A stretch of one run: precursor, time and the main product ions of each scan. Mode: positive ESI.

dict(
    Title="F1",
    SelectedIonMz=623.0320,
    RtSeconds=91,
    mass_to_charge=[188.0131,206.1299,456.1121,476.0013,477.9896,540.0071,555.1937,558.0187,559.0363,623.0266],
    rel=[0.256,0.237,0.230,0.285,0.556,0.719,0.230,0.289,0.233,1.000]
)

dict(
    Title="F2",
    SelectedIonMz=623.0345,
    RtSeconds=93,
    mass_to_charge=[150.0811,268.1354,393.9740,455.9874,476.0057,479.0374,540.0038,544.0881,619.6405,623.0363],
    rel=[0.272,0.229,0.275,0.218,0.247,0.225,0.464,0.214,0.293,1.000]
)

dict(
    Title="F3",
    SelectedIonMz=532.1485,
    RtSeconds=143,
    mass_to_charge=[110.0730,112.0505,117.0907,143.0806,172.1087,185.9472,208.0807,209.0539,319.1509,355.0584],
    rel=[0.169,1.000,0.151,0.164,0.164,0.135,0.146,0.138,0.172,0.195]
)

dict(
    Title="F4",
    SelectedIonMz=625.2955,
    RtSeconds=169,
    mass_to_charge=[155.0874,159.0785,187.1074,286.1314,404.1651,461.7285,475.2292,585.2853,622.0269,623.0359],
    rel=[0.156,0.137,0.147,0.213,0.152,0.154,0.149,0.147,1.000,0.840]
)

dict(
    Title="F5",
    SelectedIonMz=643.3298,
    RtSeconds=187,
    mass_to_charge=[173.0930,209.0895,229.1536,230.1532,245.0754,286.1350,302.0957,387.1834,398.1726,416.1833],
    rel=[0.108,0.130,1.000,0.197,0.181,0.239,0.210,0.193,0.130,0.126]
)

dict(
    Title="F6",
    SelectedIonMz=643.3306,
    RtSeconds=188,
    mass_to_charge=[132.1003,229.1535,230.1582,286.1393,287.1365,302.0985,387.1807,415.1808,518.2507,643.3221],
    rel=[0.185,1.000,0.143,0.165,0.149,0.235,0.199,0.152,0.131,0.152]
)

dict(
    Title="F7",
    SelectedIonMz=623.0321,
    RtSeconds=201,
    mass_to_charge=[120.0799,152.0427,218.8546,310.9967,336.0521,477.9845,502.3462,540.0047,574.2953,623.0381],
    rel=[0.200,0.200,0.203,0.206,0.226,0.347,0.242,0.272,0.236,1.000]
)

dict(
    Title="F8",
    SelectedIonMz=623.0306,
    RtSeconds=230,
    mass_to_charge=[129.1021,139.1208,171.0878,371.2128,403.0904,410.9184,477.9844,540.0101,618.7393,623.0287],
    rel=[0.324,0.264,0.264,0.296,0.273,0.333,0.454,0.787,0.287,1.000]
)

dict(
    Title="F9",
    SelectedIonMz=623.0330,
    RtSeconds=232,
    mass_to_charge=[116.0783,119.0366,129.0998,173.0199,265.1197,470.9528,504.2593,540.0182,599.1339,623.0328],
    rel=[0.250,0.215,0.250,0.253,0.229,0.253,0.458,0.278,0.219,1.000]
)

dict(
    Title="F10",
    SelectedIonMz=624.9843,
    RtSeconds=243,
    mass_to_charge=[377.0146,545.0244,553.9161,554.9285,605.9550,607.9539,608.9557,609.9589,622.0280,623.0333],
    rel=[0.097,0.120,0.112,0.096,0.186,0.279,0.164,0.270,1.000,0.244]
)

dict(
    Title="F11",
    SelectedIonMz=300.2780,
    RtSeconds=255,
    mass_to_charge=[91.0553,137.1630,140.1415,144.9100,151.0418,171.1257,209.1456,232.1998,263.7339,275.1426],
    rel=[0.123,0.179,1.000,0.109,0.156,0.152,0.127,0.116,0.107,0.116]
)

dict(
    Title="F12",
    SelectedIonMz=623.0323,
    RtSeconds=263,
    mass_to_charge=[268.9888,283.2738,284.2046,354.1638,365.0119,462.2625,478.0009,512.1645,540.0097,623.0323],
    rel=[0.222,0.212,0.239,0.283,0.199,0.202,0.279,0.316,0.687,1.000]
)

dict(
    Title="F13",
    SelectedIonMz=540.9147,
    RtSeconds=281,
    mass_to_charge=[152.9984,200.9539,352.9464,353.9495,354.9461,379.0288,381.0316,504.2616,538.9155,540.9121],
    rel=[0.251,0.251,0.634,0.401,0.891,1.000,0.709,0.217,0.203,0.482]
)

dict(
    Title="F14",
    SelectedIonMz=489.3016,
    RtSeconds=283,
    mass_to_charge=[223.1035,305.1906,310.8597,319.2001,412.2875,413.2629,430.3017,432.2998,470.2859,489.3019],
    rel=[0.138,0.151,0.160,0.138,0.175,0.522,0.151,0.138,0.566,1.000]
)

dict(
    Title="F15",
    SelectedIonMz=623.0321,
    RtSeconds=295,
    mass_to_charge=[278.1182,289.9569,343.9359,465.2843,477.9931,494.9510,497.8031,540.0047,558.0194,623.0312],
    rel=[0.359,0.437,0.389,0.383,0.449,0.431,0.365,1.000,0.353,0.796]
)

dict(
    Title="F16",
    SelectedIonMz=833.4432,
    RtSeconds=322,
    mass_to_charge=[184.0726,188.2058,340.9187,437.1942,438.1970,439.1896,445.1600,552.1742,729.1497,831.5672],
    rel=[1.000,0.107,0.105,0.947,0.205,0.141,0.138,0.112,0.119,0.139]
)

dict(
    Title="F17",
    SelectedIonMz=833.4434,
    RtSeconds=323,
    mass_to_charge=[102.1017,175.0387,184.0717,293.2115,435.2097,437.1982,438.1855,503.4551,555.1822,726.9405],
    rel=[0.136,0.147,1.000,0.119,0.125,0.140,0.212,0.132,0.138,0.125]
)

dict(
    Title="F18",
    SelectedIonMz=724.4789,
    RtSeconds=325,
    mass_to_charge=[168.0388,281.1399,303.1697,333.2014,338.2641,365.3384,437.1926,438.1992,438.2689,439.2045],
    rel=[0.087,0.108,0.087,0.087,0.127,0.093,1.000,0.407,0.115,0.230]
)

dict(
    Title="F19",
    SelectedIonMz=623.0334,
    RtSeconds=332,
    mass_to_charge=[232.1301,336.2534,409.1938,410.1730,437.1938,438.1938,438.2302,524.3729,539.0124,623.0364],
    rel=[0.490,0.621,0.545,0.483,0.945,0.593,0.559,0.414,0.469,1.000]
)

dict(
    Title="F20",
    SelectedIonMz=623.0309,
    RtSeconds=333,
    mass_to_charge=[104.1060,174.0803,268.0404,296.1840,417.8658,428.7732,437.1988,558.0079,619.0602,623.0327],
    rel=[0.481,0.504,0.581,0.481,0.504,0.566,0.713,0.504,0.558,1.000]
)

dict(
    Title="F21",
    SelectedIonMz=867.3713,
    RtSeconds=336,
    mass_to_charge=[437.1897,453.1667,454.1690,455.1638],
    rel=[0.031,1.000,0.215,0.143]
)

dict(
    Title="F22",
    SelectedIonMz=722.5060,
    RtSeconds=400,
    mass_to_charge=[131.0704,133.0858,173.0923,175.0957,177.1127,184.0734,273.2178,291.2278,335.2563,578.5256],
    rel=[0.190,0.882,0.199,0.261,0.449,1.000,0.206,0.292,0.272,0.621]
)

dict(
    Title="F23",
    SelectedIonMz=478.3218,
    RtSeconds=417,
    mass_to_charge=[107.0921,139.0244,176.1106,244.1689,324.3269,380.1581,387.3112,459.2442,466.2827,478.3190],
    rel=[0.129,0.165,0.137,0.167,0.217,0.129,0.142,0.140,0.125,1.000]
)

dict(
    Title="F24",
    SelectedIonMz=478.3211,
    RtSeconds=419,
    mass_to_charge=[137.0556,184.0692,268.2940,296.0502,332.3012,357.2250,369.2231,376.2808,387.1392,478.3225],
    rel=[0.119,0.148,0.123,0.143,0.174,0.126,0.121,0.198,0.121,1.000]
)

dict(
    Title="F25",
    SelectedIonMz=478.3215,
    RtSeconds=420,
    mass_to_charge=[140.1447,156.1359,184.0703,191.1160,247.2351,274.1934,301.2581,329.2098,344.0422,478.3216],
    rel=[0.096,0.086,0.149,0.079,0.083,0.081,0.129,0.087,0.077,1.000]
)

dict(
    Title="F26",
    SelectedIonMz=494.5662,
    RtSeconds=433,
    mass_to_charge=[109.0966,133.0870,147.0374,207.1089,213.0294,272.2773,295.1374,359.2832,363.1768,494.5656],
    rel=[0.115,0.149,0.123,0.115,0.115,0.147,0.117,0.113,0.177,1.000]
)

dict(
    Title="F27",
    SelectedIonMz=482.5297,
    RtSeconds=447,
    mass_to_charge=[215.0804,240.2685,254.2769,256.2621,270.3179,341.3028,464.5180,466.5479,480.5215,482.5289],
    rel=[0.138,0.169,0.186,0.171,0.169,0.151,0.211,0.157,0.347,1.000]
)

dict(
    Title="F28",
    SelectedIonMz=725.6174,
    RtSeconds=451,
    mass_to_charge=[184.0744,186.0803,218.0754,258.2730,323.2610,352.9964,374.3016,375.3065,376.3236,722.5074],
    rel=[0.236,0.072,0.052,0.049,0.052,0.052,1.000,0.240,0.049,0.072]
)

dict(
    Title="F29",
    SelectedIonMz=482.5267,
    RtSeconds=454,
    mass_to_charge=[111.1136,139.0712,174.1508,254.2856,322.3394,341.3025,464.5172,466.3580,480.5127,482.5287],
    rel=[0.142,0.142,0.198,0.204,0.138,0.144,0.176,0.150,0.154,1.000]
)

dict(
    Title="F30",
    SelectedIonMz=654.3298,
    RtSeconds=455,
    mass_to_charge=[133.0845,184.0714,270.3107,331.2143,359.0379,374.3057,581.2429,582.2490,637.3054,638.3074],
    rel=[0.210,0.218,0.168,0.239,0.161,0.262,1.000,0.537,0.943,0.430]
)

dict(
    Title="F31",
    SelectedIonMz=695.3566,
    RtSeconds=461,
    mass_to_charge=[163.1073,182.0829,184.0741,185.0794,313.1561,385.4170,551.5070,582.2491,637.3242,679.1438],
    rel=[0.147,0.147,1.000,0.147,0.154,0.177,0.145,0.216,0.370,0.154]
)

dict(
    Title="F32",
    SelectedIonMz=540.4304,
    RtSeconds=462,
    mass_to_charge=[197.0797,270.2757,270.3008,271.2821,297.1680,339.2161,478.3291,520.5834,538.5970,540.4236],
    rel=[0.176,1.000,0.155,0.216,0.279,0.153,0.153,0.162,0.486,0.233]
)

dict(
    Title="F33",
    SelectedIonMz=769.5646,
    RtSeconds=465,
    mass_to_charge=[131.1267,183.9815,184.0731,185.0762,186.0770,627.5349,628.5336,758.5717,759.5702,766.5355],
    rel=[0.138,0.132,0.506,0.161,0.128,1.000,0.599,0.270,0.142,0.156]
)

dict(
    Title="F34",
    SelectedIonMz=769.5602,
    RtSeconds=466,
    mass_to_charge=[70.0176,184.0736,366.1375,369.2926,419.3139,627.5320,628.5397,629.5432,637.2998,759.5730],
    rel=[0.135,0.638,0.189,0.121,0.191,1.000,0.480,0.426,0.135,0.318]
)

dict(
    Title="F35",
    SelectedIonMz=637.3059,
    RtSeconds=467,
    mass_to_charge=[319.2962,337.0246,374.6830,393.0869,525.1866,526.2026,581.2443,582.2481,583.2505,637.3134],
    rel=[0.168,0.272,0.151,0.258,0.220,0.134,1.000,0.541,0.289,0.304]
)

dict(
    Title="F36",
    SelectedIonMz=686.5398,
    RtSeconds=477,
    mass_to_charge=[133.0869,134.0953,177.1112,184.0728,221.1411,255.2659,302.2487,343.3194,393.2563,405.2911],
    rel=[1.000,0.181,0.490,0.555,0.178,0.153,0.160,0.167,0.165,0.174]
)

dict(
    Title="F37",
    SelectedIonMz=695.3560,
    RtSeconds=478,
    mass_to_charge=[184.0734,261.2202,526.1700,537.1711,552.4998,581.2466,582.2453,582.5209,637.3053,638.3077],
    rel=[0.261,0.140,0.130,0.131,0.128,0.741,0.194,0.133,1.000,0.471]
)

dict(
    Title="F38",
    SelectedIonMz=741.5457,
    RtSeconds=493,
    mass_to_charge=[164.0094,184.0726,263.2312,306.2778,313.2712,599.5037,600.5067,603.5358,604.5394,684.4998],
    rel=[0.194,0.388,0.116,0.138,0.114,0.167,0.108,1.000,0.264,0.103]
)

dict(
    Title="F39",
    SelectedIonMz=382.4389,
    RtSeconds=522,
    mass_to_charge=[95.0858,117.0684,119.0837,184.0643,185.1311,186.2226,296.1177,296.7235,298.8880,382.4403],
    rel=[0.127,0.127,0.127,0.161,0.123,0.141,0.125,0.152,0.134,1.000]
)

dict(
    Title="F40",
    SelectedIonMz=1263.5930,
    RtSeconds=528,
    mass_to_charge=[184.0713,621.3167,622.3077,643.2948,644.2996,645.2892,645.3181,646.2870,710.3093,758.5644],
    rel=[0.226,0.303,0.292,1.000,0.545,0.138,0.159,0.138,0.155,0.201]
)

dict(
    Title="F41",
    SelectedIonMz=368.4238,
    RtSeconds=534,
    mass_to_charge=[95.0995,105.0692,121.1097,125.0948,135.1168,150.0705,193.1932,324.3264,352.3548,368.4228],
    rel=[0.132,0.134,0.125,0.138,0.127,0.130,0.127,0.187,0.176,1.000]
)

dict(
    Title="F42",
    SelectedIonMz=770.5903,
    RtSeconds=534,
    mass_to_charge=[122.1092,146.9827,164.0069,184.0721,341.2952,494.5629,626.5178,627.5291,628.5396,768.5753],
    rel=[0.054,0.085,0.163,1.000,0.087,0.080,0.070,0.128,0.076,0.070]
)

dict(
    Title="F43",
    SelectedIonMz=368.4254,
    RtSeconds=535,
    mass_to_charge=[99.0457,111.0466,116.1029,123.1175,125.0001,264.2689,280.1566,280.2963,325.3264,368.4245],
    rel=[0.119,0.115,0.119,0.115,0.121,0.175,0.125,0.117,0.156,1.000]
)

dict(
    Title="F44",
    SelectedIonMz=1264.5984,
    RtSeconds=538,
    mass_to_charge=[621.3026,622.3182,623.3300,643.2913,644.2997,759.5801,760.5750,781.5485,788.6079,837.6924],
    rel=[0.136,0.226,0.157,1.000,0.258,0.122,0.161,0.130,0.126,0.126]
)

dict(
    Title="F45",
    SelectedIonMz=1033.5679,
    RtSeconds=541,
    mass_to_charge=[412.3836,413.2656,413.3330,414.2693,415.3549,621.3040,622.3180,623.3146,643.2928,644.2950],
    rel=[0.128,1.000,0.076,0.302,0.075,0.129,0.128,0.070,0.582,0.150]
)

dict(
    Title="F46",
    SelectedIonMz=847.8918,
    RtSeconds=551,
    mass_to_charge=[184.0719,185.0766,460.3792,494.5644,508.1350,509.3144,510.3183,510.5597,511.5633,512.5640],
    rel=[1.000,0.057,0.041,0.050,0.038,0.151,0.035,0.521,0.276,0.066]
)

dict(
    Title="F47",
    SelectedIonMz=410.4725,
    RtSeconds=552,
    mass_to_charge=[97.0773,166.0880,184.0761,186.2207,242.2853,264.2697,268.2994,290.1658,359.4075,410.4715],
    rel=[0.088,0.082,0.111,0.100,0.085,0.170,0.091,0.082,0.110,1.000]
)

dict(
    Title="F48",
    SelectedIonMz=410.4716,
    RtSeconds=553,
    mass_to_charge=[114.0900,127.1130,133.1007,167.0350,184.0697,186.2179,188.0698,265.2702,347.3317,410.4727],
    rel=[0.087,0.077,0.077,0.079,0.267,0.079,0.082,0.080,0.082,1.000]
)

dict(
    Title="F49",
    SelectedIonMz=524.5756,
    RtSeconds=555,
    mass_to_charge=[139.1557,215.1790,219.1835,268.3016,272.2996,480.5105,481.5072,482.5355,522.5949,524.5773],
    rel=[0.289,0.278,0.323,0.340,0.299,0.423,0.309,0.505,0.326,1.000]
)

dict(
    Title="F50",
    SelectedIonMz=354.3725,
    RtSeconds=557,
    mass_to_charge=[119.0036,124.9984,138.1304,158.1515,184.0730,185.0759,264.2672,284.2961,285.2924,354.3736],
    rel=[0.126,0.186,0.145,0.182,0.877,0.222,0.531,0.357,0.222,1.000]
)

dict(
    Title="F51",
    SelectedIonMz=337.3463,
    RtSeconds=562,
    mass_to_charge=[116.1069,144.1374,148.0487,148.0705,149.0736,153.0681,240.1316,250.1086,288.2519,295.0685],
    rel=[0.891,0.808,1.000,0.794,0.781,0.932,0.945,0.767,0.740,0.835]
)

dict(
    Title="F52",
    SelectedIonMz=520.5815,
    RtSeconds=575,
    mass_to_charge=[120.0816,140.1494,166.0872,208.1289,268.3120,276.2082,376.3272,407.2392,482.5265,520.5793],
    rel=[0.278,0.118,0.107,0.143,0.110,0.110,0.110,0.217,0.113,1.000]
)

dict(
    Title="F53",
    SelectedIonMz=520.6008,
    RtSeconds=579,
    mass_to_charge=[147.0818,153.0918,264.2847,268.3092,268.8583,377.4224,473.9039,482.5442,506.5955,520.6022],
    rel=[0.108,0.103,0.121,0.218,0.116,0.105,0.116,0.142,0.160,1.000]
)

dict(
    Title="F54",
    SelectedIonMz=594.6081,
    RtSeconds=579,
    mass_to_charge=[231.1344,252.2786,254.2926,264.2802,265.2802,282.2921,292.3137,482.5502,497.2972,538.6197],
    rel=[0.146,0.387,0.146,1.000,0.343,0.415,0.180,0.148,0.210,0.190]
)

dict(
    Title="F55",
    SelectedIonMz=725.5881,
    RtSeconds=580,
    mass_to_charge=[132.1080,146.9828,184.0821,440.4269,542.5121,666.5095,667.5081,722.6843,723.6954,725.5859],
    rel=[0.174,0.147,0.415,0.181,0.675,1.000,0.443,0.291,0.185,0.415]
)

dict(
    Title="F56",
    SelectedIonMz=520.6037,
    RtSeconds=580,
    mass_to_charge=[203.0752,242.2539,254.2944,268.3135,286.3273,351.3845,401.2604,506.5950,518.3839,520.6018],
    rel=[0.092,0.154,0.091,0.182,0.215,0.096,0.093,0.096,0.110,1.000]
)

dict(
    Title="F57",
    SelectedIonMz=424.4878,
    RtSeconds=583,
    mass_to_charge=[161.0597,179.1121,184.0756,187.1466,202.2180,254.2852,258.2794,282.3302,294.1754,424.4867],
    rel=[0.125,0.137,0.150,0.137,0.120,0.143,0.110,0.111,0.136,1.000]
)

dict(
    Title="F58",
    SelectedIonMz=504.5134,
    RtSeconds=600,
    mass_to_charge=[107.0468,123.0889,268.3006,270.3089,351.1094,358.9636,444.4142,459.4107,502.4413,504.5126],
    rel=[0.265,0.276,0.367,0.269,0.276,0.251,0.258,0.247,0.331,1.000]
)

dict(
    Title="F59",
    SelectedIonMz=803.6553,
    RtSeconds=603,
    mass_to_charge=[100.1123,134.9569,184.0706,185.0759,482.5117,483.5200,510.5554,659.6115,661.6114,662.6214],
    rel=[0.076,0.075,1.000,0.077,0.097,0.103,0.101,0.094,0.093,0.088]
)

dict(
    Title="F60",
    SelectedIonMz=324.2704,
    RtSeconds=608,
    mass_to_charge=[100.0234,105.0979,112.0227,126.0327,140.0669,201.1649,256.2643,322.3103,322.3859,324.2714],
    rel=[0.083,0.089,0.089,0.083,0.082,0.098,0.080,0.270,0.112,1.000]
)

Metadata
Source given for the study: Pseudomonas aeruginosa group
Instrument: maXis
Material: sputum culture in artificial CF medium
Setting: pH 5.5
Dataset: WinCF pH Experiments
